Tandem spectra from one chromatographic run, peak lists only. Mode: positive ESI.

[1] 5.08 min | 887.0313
mz = np.array([248.1035, 249.1161, 288.7258, 368.0595, 387.0743, 407.1342, 408.1337, 422.1414, 450.1414, 451.1467, 598.1998, 598.6978, 599.2026, 599.7090, 601.2137, 602.2026, 607.7002, 617.1655, 618.1749, 635.1877, 636.1895, 637.2263])
int = np.array([195, 248, 144, 202, 139, 202, 129, 190, 715, 326, 1000, 805, 241, 165, 148, 168, 136, 474, 343, 180, 197, 131])

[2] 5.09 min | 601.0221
mz = np.array([146.0245, 201.0361, 217.0883, 218.0953, 247.0886, 251.1098, 260.1079, 261.1073, 266.0821, 281.0872, 288.0998, 297.0487, 297.0849, 313.0543, 352.0893, 353.0927, 354.0933, 450.1402, 451.1418])
int = np.array([31, 21, 34, 31, 20, 22, 29, 21, 22, 25, 51, 39, 35, 26, 1000, 182, 28, 44, 29])

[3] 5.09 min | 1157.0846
mz = np.array([161.1521, 247.0922, 248.1061, 249.1148, 260.1064, 261.1266, 266.0800, 281.1870, 303.1101, 333.0849, 374.0758, 407.1368, 408.1440, 426.8924, 450.1438, 451.1478, 452.1508, 579.2246, 580.2297, 624.2061, 663.8503, 994.3337])
int = np.array([50, 60, 139, 112, 116, 38, 91, 41, 60, 54, 46, 57, 65, 38, 1000, 267, 76, 120, 74, 41, 42, 43])

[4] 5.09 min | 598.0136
mz = np.array([146.0258, 215.9073, 218.0937, 229.0841, 249.1151, 260.1049, 261.1105, 283.2767, 288.1003, 297.0527, 297.0847, 315.0700, 332.1724, 352.0890, 353.0093, 353.0953, 368.0577, 386.0569, 407.1401, 450.1452, 451.1436, 490.1311])
int = np.array([99, 42, 48, 37, 56, 71, 50, 43, 102, 43, 82, 54, 38, 1000, 43, 58, 59, 64, 48, 41, 41, 53])

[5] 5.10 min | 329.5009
mz = np.array([111.0395, 121.0609, 144.0779, 182.9823, 184.0230, 186.0589, 206.0987, 207.1085, 217.0904, 219.0969, 250.0732, 250.0984, 250.1204, 260.1022, 261.1143, 273.0862, 288.0972, 289.0946, 297.0552, 298.0493, 304.7107, 312.0502])
int = np.array([355, 661, 388, 347, 372, 339, 380, 347, 430, 364, 397, 364, 355, 364, 1000, 413, 504, 438, 347, 380, 347, 380])

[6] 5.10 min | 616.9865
mz = np.array([106.0427, 107.9635, 121.0627, 248.1037, 250.1204, 258.8705, 267.8916, 289.1014, 302.9103, 315.0528, 315.0797, 316.0817, 320.8944, 331.0633, 333.0746, 349.0827, 386.0592, 404.0789, 405.0878, 422.9662, 424.8840, 603.1590])
int = np.array([528, 486, 750, 444, 569, 541, 403, 417, 528, 583, 638, 597, 472, 417, 625, 528, 1000, 444, 611, 403, 444, 486])

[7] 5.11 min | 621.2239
mz = np.array([146.9689, 245.2033, 267.1073, 281.8183, 287.0580, 288.0739, 297.0677, 306.0849, 316.0714, 370.9225, 374.0871, 393.1955, 407.1457, 420.1266, 449.2691, 469.9965, 551.1216, 560.3565, 583.2086, 606.5811, 619.3948, 619.4421])
int = np.array([678, 898, 882, 898, 729, 644, 695, 797, 830, 882, 729, 661, 695, 695, 898, 729, 932, 678, 797, 1000, 814, 780])

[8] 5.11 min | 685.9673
mz = np.array([107.9636, 176.0342, 238.0323, 287.9489, 293.2109, 300.9048, 308.0274, 329.0858, 351.9111, 352.0965, 356.8605, 374.0607, 398.3665, 456.1716, 477.2254, 493.7486, 497.1021, 542.7542, 543.1576, 595.1360, 601.2010, 602.2119])
int = np.array([400, 333, 600, 367, 578, 367, 544, 456, 400, 456, 467, 444, 322, 311, 500, 311, 311, 322, 478, 444, 1000, 789])

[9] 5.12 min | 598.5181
mz = np.array([98.0307, 146.0294, 161.0639, 236.1721, 240.8441, 288.0975, 294.9378, 304.8604, 340.3734, 351.8925, 352.0919, 353.1021, 405.3405, 436.2909, 440.7629, 441.7162, 443.8856, 488.1480, 491.1472, 503.1910, 592.1924, 595.8110])
int = np.array([203, 203, 237, 192, 209, 181, 220, 299, 164, 158, 1000, 232, 232, 198, 147, 153, 192, 203, 158, 226, 266, 181])

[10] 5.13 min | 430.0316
mz = np.array([103.0554, 115.0562, 119.0935, 120.0828, 132.0881, 141.0697, 160.0742, 165.0738, 166.0728, 181.1021, 192.0906, 194.0707, 195.0845, 203.0870, 209.0951, 213.8740, 237.0903, 239.0691, 240.0705, 265.0845, 266.0895, 323.0947])
int = np.array([129, 124, 119, 190, 135, 132, 206, 298, 224, 140, 142, 145, 142, 121, 190, 137, 237, 214, 161, 1000, 182, 135])

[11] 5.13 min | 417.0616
mz = np.array([133.9796, 149.0221, 151.0822, 190.0285, 191.0301, 205.0972, 215.0369, 223.9800, 249.1207, 258.8804, 266.7919, 278.8692, 295.8546, 346.9816, 402.1573, 403.1837, 414.3416])
int = np.array([1000, 855, 618, 709, 618, 964, 509, 745, 818, 673, 491, 418, 763, 436, 582, 509, 236])

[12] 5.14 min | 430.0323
mz = np.array([103.0562, 120.0814, 132.0927, 142.9077, 146.0914, 154.9473, 160.0747, 161.0714, 165.0659, 175.0965, 178.0796, 191.0974, 193.0594, 206.0789, 209.0942, 218.0741, 221.0986, 222.0617, 237.0949, 253.9185, 265.0851, 282.8852])
int = np.array([250, 888, 238, 221, 271, 250, 238, 217, 404, 208, 483, 238, 367, 275, 367, 213, 408, 213, 317, 229, 1000, 208])

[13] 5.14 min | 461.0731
mz = np.array([120.1296, 146.0607, 163.0909, 174.0956, 189.1011, 218.9567, 275.8133, 284.3432, 317.1409, 332.9568, 334.1417, 341.2332, 370.1065, 373.1336, 398.0965, 403.1717, 416.7150, 418.1902, 419.1196, 419.1889, 433.1455, 447.2002])
int = np.array([383, 469, 444, 420, 494, 457, 543, 408, 494, 408, 543, 642, 408, 444, 605, 457, 556, 1000, 568, 506, 420, 408])

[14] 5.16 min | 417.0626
mz = np.array([130.0637, 167.0697, 171.0084, 173.1437, 213.1047, 213.1644, 214.1040, 238.0907, 254.1373, 271.9201, 283.0313, 292.7986, 309.1357, 318.1443, 322.3903, 324.2297, 331.0384, 334.6949, 346.1183, 399.1734, 402.1616, 403.1626])
int = np.array([276, 204, 250, 250, 408, 204, 219, 209, 265, 245, 296, 224, 250, 250, 306, 224, 209, 224, 235, 224, 1000, 342])

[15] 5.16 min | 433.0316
mz = np.array([120.0823, 127.0544, 145.1121, 171.0852, 177.0651, 193.0655, 198.0978, 210.1029, 213.1008, 223.0784, 240.0719, 241.0762, 251.0433, 265.0908, 269.0590, 278.0166, 323.1252, 332.1328, 401.1122, 414.1779, 414.2565, 431.2752])
int = np.array([509, 304, 335, 354, 304, 677, 304, 354, 1000, 342, 311, 329, 851, 609, 870, 335, 596, 335, 546, 447, 323, 304])

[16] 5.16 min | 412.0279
mz = np.array([103.9504, 131.0904, 166.0705, 167.0903, 181.1081, 197.0487, 211.0860, 213.1009, 235.0873, 237.0967, 239.0654, 251.0375, 254.1278, 260.0569, 263.0730, 265.0795, 271.0282, 286.1718, 289.0949, 294.0908, 329.0280, 341.2332])
int = np.array([431, 510, 373, 392, 373, 373, 451, 912, 451, 618, 510, 451, 451, 480, 412, 1000, 392, 392, 402, 471, 500, 402])

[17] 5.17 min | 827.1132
mz = np.array([231.2099, 245.2781, 254.1281, 282.1210, 283.1212, 308.9328, 325.3955, 395.2051, 396.1966, 414.1987, 414.6860, 433.0958, 433.1629, 434.0987, 434.1723, 435.1793, 436.2078, 436.2826, 437.1802, 611.2565, 647.0770, 648.2521])
int = np.array([175, 199, 278, 502, 144, 144, 168, 141, 141, 186, 175, 179, 1000, 161, 381, 148, 131, 127, 158, 137, 131, 165])

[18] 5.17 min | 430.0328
mz = np.array([107.9843, 113.0621, 116.0700, 117.0369, 120.0808, 122.1382, 146.0992, 159.0370, 178.0757, 209.0955, 228.0913, 237.0975, 238.0999, 239.0775, 240.0664, 246.0549, 265.0858, 269.2160, 280.0636, 298.0771, 370.0950, 428.2468])
int = np.array([733, 511, 533, 600, 922, 511, 589, 511, 522, 467, 489, 1000, 456, 678, 478, 556, 778, 489, 478, 489, 578, 489])

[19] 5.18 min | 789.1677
mz = np.array([144.0788, 254.1283, 255.1321, 282.1238, 283.1260, 309.1375, 310.1186, 311.1227, 395.2079, 396.2098, 397.2155])
int = np.array([23, 313, 84, 1000, 156, 34, 168, 41, 622, 148, 33])

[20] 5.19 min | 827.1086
mz = np.array([191.9996, 199.1806, 246.7484, 254.1373, 279.8539, 282.1236, 310.1163, 377.1001, 396.2091, 417.1893, 431.2050, 431.2720, 431.7177, 432.2086, 433.0792, 433.1623, 434.1655, 435.1584, 436.1579, 436.6776, 437.2079, 753.4565])
int = np.array([51, 68, 53, 52, 51, 57, 109, 53, 53, 79, 1000, 60, 52, 290, 55, 729, 184, 110, 83, 56, 53, 52])

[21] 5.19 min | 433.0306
mz = np.array([144.0805, 169.0740, 185.1077, 192.0585, 211.0967, 213.1025, 214.1055, 226.0788, 234.0938, 240.0742, 241.0770, 251.0495, 269.0586, 283.0325, 287.0698, 323.1221, 373.1567, 383.1041, 401.1181, 414.1896, 416.1830, 431.2007])
int = np.array([242, 197, 332, 177, 203, 1000, 414, 177, 183, 375, 225, 406, 389, 214, 223, 234, 183, 220, 279, 273, 262, 237])

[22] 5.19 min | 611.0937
mz = np.array([162.0201, 213.1011, 217.1077, 218.1053, 235.0923, 282.1288, 317.1464, 332.1311, 337.1280, 380.1518, 382.1529, 406.2065, 414.1792, 414.6820, 415.1886, 416.7272, 420.1266, 423.1858, 423.6833, 433.1488, 451.1652, 469.1709])
int = np.array([123, 689, 264, 151, 107, 111, 153, 209, 102, 203, 103, 111, 1000, 508, 130, 109, 111, 609, 320, 211, 255, 203])

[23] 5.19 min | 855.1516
mz = np.array([114.1057, 185.1101, 195.9635, 224.9789, 249.1302, 266.7789, 296.9579, 313.8109, 354.2410, 359.3878, 375.7718, 385.8111, 417.1875, 418.1978, 419.2071, 459.2439, 461.2138, 462.2182, 463.1568, 463.2107, 475.1711, 677.1729])
int = np.array([51, 61, 47, 59, 36, 50, 45, 36, 45, 41, 43, 36, 232, 52, 49, 52, 1000, 250, 41, 139, 46, 40])

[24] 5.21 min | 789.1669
mz = np.array([144.0826, 223.2745, 254.1280, 255.1333, 282.1233, 283.1279, 309.1332, 310.1190, 311.1205, 327.1425, 395.2083, 396.2113, 397.2139, 398.2366, 417.1798])
int = np.array([26, 20, 455, 63, 1000, 274, 69, 126, 56, 31, 686, 163, 63, 47, 21])

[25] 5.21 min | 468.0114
mz = np.array([121.0670, 146.0244, 206.0947, 217.0918, 218.0953, 233.0837, 234.0923, 238.0860, 239.0838, 247.0999, 248.1074, 249.1127, 250.1220, 260.1060, 261.1107, 262.0880, 266.0803, 288.1003, 303.1154, 342.0926, 407.1399, 451.1333])
int = np.array([131, 394, 238, 174, 797, 224, 100, 410, 176, 139, 1000, 656, 124, 417, 154, 108, 279, 184, 136, 120, 206, 97])

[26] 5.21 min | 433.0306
mz = np.array([110.0039, 143.0790, 156.0915, 165.7962, 206.0813, 211.0787, 212.0934, 213.1015, 214.1039, 219.0597, 228.0672, 240.0752, 241.0850, 269.0611, 294.0702, 308.1270, 323.1155, 336.1090, 344.0566, 414.6859, 423.1875, 431.2035])
int = np.array([208, 208, 200, 278, 192, 302, 192, 259, 263, 212, 212, 216, 333, 604, 251, 227, 208, 243, 216, 204, 200, 1000])

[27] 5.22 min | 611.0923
mz = np.array([217.1038, 240.0797, 251.0532, 282.1290, 317.1331, 371.1408, 392.0360, 406.7842, 408.1461, 414.1780, 414.6821, 415.1817, 415.6835, 418.1828, 423.1884, 423.6749, 434.6959, 437.2141, 497.1995, 530.0687, 548.0480, 563.1064])
int = np.array([658, 329, 396, 362, 349, 450, 376, 335, 383, 718, 899, 396, 302, 302, 1000, 309, 309, 362, 315, 309, 349, 329])

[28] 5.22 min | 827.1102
mz = np.array([129.9875, 167.8217, 178.1658, 224.9609, 226.2104, 266.2265, 270.1441, 303.1079, 352.8488, 371.1754, 377.8734, 384.0616, 416.1758, 417.1842, 418.1934, 431.2050, 432.2063, 433.1600, 433.2159, 437.1957, 469.1607, 728.1810])
int = np.array([43, 49, 34, 44, 43, 47, 40, 46, 41, 34, 53, 39, 35, 101, 48, 1000, 265, 195, 64, 43, 36, 40])

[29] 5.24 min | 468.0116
mz = np.array([121.0658, 146.0251, 204.0765, 205.0913, 206.0924, 217.0876, 218.0956, 219.1006, 234.0948, 235.0968, 238.0854, 245.0793, 248.1063, 249.1119, 260.1052, 262.0793, 266.0786, 288.1045, 289.1058, 303.1136, 407.1385, 408.1399])
int = np.array([286, 239, 234, 127, 123, 492, 744, 197, 144, 163, 427, 141, 1000, 185, 671, 127, 330, 176, 123, 193, 286, 185])

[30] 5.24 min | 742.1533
mz = np.array([95.0272, 107.9283, 134.1224, 189.1010, 205.0725, 206.0901, 207.0799, 230.0802, 240.1155, 290.1383, 291.1381, 293.1084, 309.1249, 346.3327, 348.1779, 349.1851, 391.2953, 393.2939, 394.8624, 398.2483, 436.9518, 568.1044])
int = np.array([62, 60, 72, 63, 185, 104, 70, 156, 59, 1000, 219, 58, 64, 65, 280, 103, 58, 69, 60, 93, 65, 58])

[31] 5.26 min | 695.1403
mz = np.array([188.0686, 204.0641, 205.0733, 206.0779, 218.0828, 244.1284, 272.1263, 290.1372, 291.1399, 292.1464, 348.1797, 349.1828])
int = np.array([22, 36, 128, 83, 29, 29, 57, 1000, 213, 28, 429, 80])

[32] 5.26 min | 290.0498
mz = np.array([117.0582, 134.0608, 138.0412, 142.1210, 146.0582, 147.0618, 148.0456, 162.0565, 163.0652, 174.0524, 175.1025, 176.0361, 176.0694, 178.0789, 188.0731, 189.0724, 190.0500, 191.0554, 191.9165, 204.0632, 205.0703, 214.9169])
int = np.array([192, 296, 183, 183, 304, 175, 358, 242, 217, 183, 200, 204, 308, 183, 238, 254, 383, 392, 188, 171, 1000, 171])

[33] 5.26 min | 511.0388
mz = np.array([144.0788, 152.8238, 159.0923, 160.0823, 182.1002, 183.0864, 196.0935, 260.0693, 282.1512, 288.3299, 310.1523, 326.1600, 329.0383, 341.1597, 343.1967, 360.1572, 377.1588, 378.1417, 379.1425, 437.2278, 451.2394, 468.2208])
int = np.array([73, 46, 84, 43, 54, 55, 41, 45, 58, 45, 114, 65, 42, 41, 49, 44, 394, 1000, 206, 73, 47, 43])

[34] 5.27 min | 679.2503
mz = np.array([175.1315, 240.8746, 260.1432, 261.1264, 273.1584, 300.0625, 330.2054, 331.0341, 337.1091, 397.1274, 428.8311, 430.5143, 442.6989, 470.5352, 478.8041, 489.1635, 541.1223, 553.9056, 574.1207, 576.7608, 591.3248, 677.1302])
int = np.array([689, 662, 649, 716, 527, 1000, 527, 716, 622, 554, 513, 527, 513, 622, 581, 513, 513, 527, 513, 527, 540, 540])

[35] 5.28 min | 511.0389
mz = np.array([144.0814, 185.1063, 276.0375, 282.1576, 296.1120, 310.1583, 311.1538, 340.1846, 343.1856, 344.1997, 372.0112, 377.1578, 378.0872, 378.1417, 379.1438, 380.1497, 384.2209, 437.2306, 438.2378, 439.2388, 467.1993, 468.2083])
int = np.array([66, 117, 57, 72, 61, 172, 55, 59, 52, 56, 49, 834, 63, 1000, 503, 66, 57, 226, 92, 47, 64, 94])

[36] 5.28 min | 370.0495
mz = np.array([138.0038, 151.0941, 156.0291, 166.0449, 185.0990, 211.2129, 230.8223, 232.0121, 267.7643, 268.2606, 269.2655, 270.2746, 271.1096, 272.9150, 282.2624, 296.2821, 340.1122, 344.0509, 366.1002, 366.1306])
int = np.array([74, 210, 169, 136, 121, 154, 180, 118, 88, 1000, 188, 96, 74, 81, 81, 44, 99, 162, 77, 44])

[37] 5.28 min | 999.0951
mz = np.array([377.1567, 378.1407, 379.1461, 380.1527, 511.1937, 512.1967, 513.1969])
int = np.array([52, 185, 55, 27, 1000, 216, 52])

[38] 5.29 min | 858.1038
mz = np.array([229.1290, 268.2675, 269.2678, 279.1978, 282.1554, 300.0659, 377.1553, 378.1398, 379.1467, 413.3529, 511.1888, 512.1854, 513.2008, 515.2487, 527.1749, 528.1543, 533.1894, 534.2000, 549.1567, 708.7037, 718.0968, 790.2338])
int = np.array([191, 467, 236, 196, 196, 191, 181, 522, 176, 181, 1000, 196, 231, 216, 251, 186, 216, 201, 241, 226, 196, 241])

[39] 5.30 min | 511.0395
mz = np.array([106.0662, 144.0800, 159.0916, 185.1078, 197.1061, 213.1005, 282.1656, 310.1523, 311.1580, 327.1643, 341.1723, 343.1918, 377.1564, 378.1408, 379.1438, 380.1449, 414.1323, 437.2309, 467.2075, 483.1733, 497.1554, 509.2869])
int = np.array([42, 45, 53, 91, 65, 73, 60, 84, 39, 63, 39, 43, 590, 1000, 243, 60, 53, 278, 58, 53, 45, 39])

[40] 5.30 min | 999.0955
mz = np.array([310.1515, 370.1652, 377.1576, 378.1421, 379.1431, 511.1927, 512.1959, 513.2032])
int = np.array([29, 22, 81, 157, 30, 1000, 353, 46])

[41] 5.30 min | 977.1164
mz = np.array([135.0436, 145.0880, 185.1034, 256.9336, 282.1602, 294.1076, 310.0003, 310.1544, 311.1574, 313.1591, 337.7967, 338.1484, 339.1541, 378.1324, 443.2004, 444.2118, 471.2093, 489.2110, 490.2167, 491.2143, 533.1782, 534.1774])
int = np.array([45, 22, 39, 25, 36, 29, 25, 1000, 250, 31, 24, 187, 60, 28, 37, 23, 23, 245, 105, 25, 33, 41])

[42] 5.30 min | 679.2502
mz = np.array([184.0446, 246.0796, 282.1589, 301.0634, 358.6558, 401.1238, 410.8443, 438.2049, 439.8312, 466.8558, 467.1956, 500.5777, 501.1924, 511.2002, 517.0352, 534.2326, 549.6563, 554.9651, 555.1152, 568.1471, 640.5316, 674.0682])
int = np.array([862, 586, 707, 586, 759, 569, 672, 690, 621, 638, 845, 965, 759, 621, 724, 690, 759, 707, 690, 672, 1000, 603])

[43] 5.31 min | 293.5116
mz = np.array([106.0652, 134.9603, 142.0689, 143.0884, 144.0831, 147.9839, 154.0770, 166.0447, 167.0053, 173.0597, 180.8536, 186.0155, 195.0255, 195.0699, 195.1255, 196.0440, 209.9221, 215.0743, 218.0974, 241.0807, 251.0341, 282.0553])
int = np.array([417, 389, 435, 380, 1000, 407, 435, 435, 435, 463, 528, 380, 380, 593, 491, 463, 398, 398, 583, 407, 463, 417])

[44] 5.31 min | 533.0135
mz = np.array([133.0871, 140.0714, 146.0545, 147.0605, 250.1676, 266.1581, 285.0552, 293.1560, 300.0734, 300.1627, 301.0818, 310.1545, 325.9123, 351.9817, 382.1058, 383.1102, 418.1093, 458.9213, 489.1844, 490.1963, 501.1790, 531.2749])
int = np.array([156, 170, 235, 152, 188, 188, 145, 207, 1000, 149, 177, 149, 203, 163, 145, 188, 138, 196, 243, 149, 156, 323])

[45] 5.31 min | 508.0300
mz = np.array([144.0835, 159.0879, 183.0894, 185.1084, 197.1100, 199.1208, 211.0846, 255.1499, 282.1563, 310.1544, 311.1495, 343.1872, 377.1557, 378.1433, 379.1476, 381.1895, 396.1240, 437.2319, 438.2292, 451.2439, 496.1768, 501.1700])
int = np.array([79, 80, 123, 170, 66, 72, 57, 94, 173, 292, 83, 96, 267, 1000, 191, 53, 50, 226, 63, 57, 62, 88])

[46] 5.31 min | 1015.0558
mz = np.array([121.0036, 196.0357, 264.0914, 310.1523, 396.1394, 429.0334, 469.1507, 483.1169, 483.1660, 484.1839, 501.1777, 502.1960, 509.1683, 512.1970, 527.1620, 528.1693, 533.1646, 533.1910, 534.1774, 683.3910, 738.2467, 883.2773])
int = np.array([357, 314, 529, 514, 471, 371, 329, 386, 872, 471, 1000, 479, 350, 522, 765, 393, 429, 514, 493, 343, 357, 407])

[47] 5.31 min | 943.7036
mz = np.array([191.0794, 300.0765, 372.1996, 444.1535, 457.2260, 461.2351, 489.1815, 523.1400, 523.8776, 532.2742, 533.1775, 533.2808, 534.2096, 545.1813, 562.7282, 601.1517, 613.1025, 615.0951, 657.1598, 773.2623, 792.4907, 796.0693])
int = np.array([495, 384, 505, 394, 374, 354, 374, 364, 586, 1000, 434, 535, 444, 414, 364, 434, 434, 384, 576, 545, 596, 465])

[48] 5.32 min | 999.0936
mz = np.array([245.8548, 310.1510, 328.9916, 344.8490, 370.1482, 377.1572, 378.1410, 379.1420, 467.2109, 502.0036, 505.1791, 511.1935, 512.1950, 513.1996, 514.2078])
int = np.array([21, 45, 20, 24, 27, 115, 312, 56, 34, 24, 29, 1000, 392, 77, 26])

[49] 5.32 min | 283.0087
mz = np.array([108.0206, 115.0557, 118.0682, 135.1083, 141.0664, 151.0388, 169.0582, 171.0775, 184.0909, 187.1355, 192.0104, 197.0600, 207.0408, 208.0175, 209.0608, 211.0755, 221.9173, 225.0532, 240.0768, 241.0797, 268.0725, 269.1178])
int = np.array([135, 59, 55, 78, 158, 168, 96, 101, 70, 69, 59, 61, 61, 60, 73, 135, 63, 72, 1000, 130, 489, 59])

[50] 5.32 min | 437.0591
mz = np.array([120.0793, 165.1099, 175.0710, 183.1816, 189.1119, 203.1066, 207.0970, 219.0655, 259.0950, 276.0245, 280.9700, 285.1523, 286.7610, 288.1749, 293.0845, 296.0494, 303.1114, 310.1510, 326.0417, 329.1396, 342.1158, 389.8006])
int = np.array([316, 289, 360, 333, 272, 526, 333, 281, 395, 307, 316, 298, 421, 482, 325, 351, 1000, 351, 386, 289, 298, 316])

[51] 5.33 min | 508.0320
mz = np.array([95.0494, 144.0827, 183.0914, 185.1060, 283.1259, 283.1549, 287.0680, 294.0541, 310.1541, 311.1552, 312.1398, 326.1707, 340.1802, 343.1900, 344.2049, 363.1120, 367.1713, 377.1557, 378.1418, 437.2315, 438.2277, 467.2047])
int = np.array([67, 119, 54, 144, 58, 58, 65, 53, 181, 69, 54, 62, 61, 60, 63, 54, 60, 354, 1000, 200, 102, 67])

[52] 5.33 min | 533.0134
mz = np.array([119.0868, 144.0805, 146.0552, 155.0042, 173.0701, 250.1765, 251.1696, 283.1058, 284.0375, 300.0702, 305.1382, 318.0804, 365.0882, 383.1024, 435.2185, 450.0916, 464.1977, 475.9475, 489.1826, 490.1747, 490.2076, 531.2694])
int = np.array([129, 144, 151, 144, 154, 129, 129, 301, 122, 1000, 147, 191, 163, 191, 151, 144, 135, 122, 251, 204, 141, 266])

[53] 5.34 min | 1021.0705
mz = np.array([183.0873, 235.0965, 278.2510, 300.0704, 301.0826, 322.0148, 399.1371, 483.1633, 489.1808, 501.1656, 511.1858, 521.1391, 521.1727, 522.1329, 523.1148, 533.1779, 534.1783, 535.1749, 536.1571, 537.1577, 818.6097, 821.2313])
int = np.array([98, 134, 124, 315, 98, 98, 117, 124, 334, 174, 160, 406, 126, 117, 141, 1000, 568, 100, 129, 117, 119, 105])

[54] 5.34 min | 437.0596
mz = np.array([106.8517, 119.0868, 141.0766, 141.1499, 167.0386, 187.1981, 194.0344, 209.0578, 229.1562, 243.0976, 269.8626, 282.1588, 283.0856, 285.7070, 303.1290, 325.9984, 338.0453, 339.1880, 347.9530, 370.1940, 401.9811, 431.1465])
int = np.array([304, 446, 457, 239, 511, 337, 380, 500, 217, 522, 359, 304, 196, 544, 1000, 631, 359, 391, 359, 424, 326, 207])

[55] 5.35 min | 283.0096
mz = np.array([108.0203, 109.0218, 133.0649, 136.0213, 140.0549, 141.0683, 151.0393, 169.0683, 171.0803, 172.0883, 184.0849, 197.0529, 201.0582, 211.0732, 225.0522, 227.0581, 240.0767, 241.0808, 242.0845, 267.0191, 268.0720, 269.0740])
int = np.array([147, 68, 96, 62, 60, 70, 157, 85, 71, 100, 91, 94, 86, 84, 144, 75, 1000, 293, 132, 65, 538, 154])

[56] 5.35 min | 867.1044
mz = np.array([203.1236, 207.1800, 224.8443, 345.9289, 437.1854, 449.9521, 452.4760, 452.7639, 453.0689, 453.1638, 454.1676, 455.1661, 455.6695, 456.1626, 456.2104, 456.7705, 456.8811, 521.1383, 533.1822, 555.1665, 566.1182, 627.0283])
int = np.array([26, 24, 29, 27, 32, 25, 30, 25, 37, 1000, 346, 222, 25, 29, 27, 27, 28, 29, 31, 25, 31, 25])

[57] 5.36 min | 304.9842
mz = np.array([98.9768, 106.0652, 130.0706, 132.0238, 138.0219, 141.8981, 144.0811, 151.1113, 170.0747, 183.0942, 184.1012, 185.0557, 185.0994, 195.0948, 198.0247, 201.9029, 205.0285, 206.0672, 214.0688, 224.0809, 240.0198, 240.0691])
int = np.array([358, 717, 409, 314, 358, 321, 1000, 346, 346, 390, 346, 302, 358, 365, 497, 327, 308, 340, 358, 560, 377, 352])

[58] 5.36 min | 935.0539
mz = np.array([158.9790, 191.1096, 233.2659, 378.1245, 437.1888, 438.2074, 439.1909, 440.2026, 465.1242, 468.2327, 489.2059, 501.1833, 522.1365, 566.1798, 605.7570, 612.1909, 616.9423, 647.1975, 679.6498, 777.1242, 859.0663, 904.0021])
int = np.array([146, 116, 158, 140, 1000, 324, 295, 137, 122, 128, 149, 113, 116, 119, 128, 149, 119, 122, 122, 122, 131, 116])

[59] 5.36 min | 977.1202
mz = np.array([119.0803, 227.1001, 247.7808, 280.9432, 283.1627, 310.1535, 311.1647, 338.1395, 338.1498, 338.1593, 438.1964, 439.1927, 487.0750, 489.2113, 490.2251, 491.2303, 533.1794, 538.1450, 642.4014, 740.1682, 760.4424, 764.0746])
int = np.array([500, 422, 402, 363, 392, 1000, 333, 373, 353, 784, 392, 373, 343, 480, 343, 422, 539, 363, 392, 373, 343, 422])

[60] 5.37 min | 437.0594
mz = np.array([144.0280, 146.0534, 171.1407, 172.0715, 178.0701, 194.8949, 204.8463, 217.0934, 217.8565, 227.0613, 231.1038, 236.1169, 237.1824, 247.1361, 270.0819, 288.1683, 303.1263, 327.2576, 385.0216, 394.9455, 404.2951, 432.4165])
int = np.array([567, 489, 600, 467, 467, 500, 444, 878, 589, 600, 700, 500, 556, 522, 656, 1000, 511, 667, 500, 467, 433, 545])

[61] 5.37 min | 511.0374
mz = np.array([159.0893, 182.0981, 185.1078, 197.1067, 254.1346, 255.1488, 323.1528, 324.1562, 326.1741, 343.1841, 345.1888, 354.1808, 357.2062, 367.1754, 377.1566, 378.1430, 420.1834, 437.2304, 438.2347, 451.2486, 452.2605, 509.2837])
int = np.array([150, 122, 236, 139, 105, 265, 135, 150, 125, 159, 93, 93, 181, 91, 292, 343, 113, 1000, 220, 147, 91, 98])

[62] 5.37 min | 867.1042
mz = np.array([320.2495, 349.2130, 376.0648, 394.3169, 401.2715, 404.8356, 421.3388, 435.6756, 437.1940, 445.7827, 452.8956, 453.1670, 454.1701, 454.2120, 454.8588, 455.1652, 456.1825, 535.9224, 550.1279, 553.1055, 639.1072, 692.0867])
int = np.array([43, 43, 55, 46, 68, 43, 47, 61, 58, 58, 48, 1000, 383, 62, 50, 167, 48, 68, 50, 55, 47, 51])

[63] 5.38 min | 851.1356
mz = np.array([124.9943, 243.8960, 245.9361, 265.1623, 271.9626, 274.8983, 302.8238, 306.8651, 350.6576, 389.0074, 436.0080, 437.1930, 438.1895, 439.2043, 441.2852, 456.1501, 489.1949, 496.1570, 548.1085, 591.1367, 643.5526, 848.4598])
int = np.array([85, 70, 73, 68, 99, 81, 83, 80, 77, 101, 75, 1000, 394, 168, 70, 68, 68, 68, 67, 75, 80, 70])

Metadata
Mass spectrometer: maXis
Material: natural product library compound MLS001075556
Method: Bruker maXis qTOF, positive ESI, C18 reversed phase LC-MS/MS
Run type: standard
Study: NIH Natural Products Library
Accession: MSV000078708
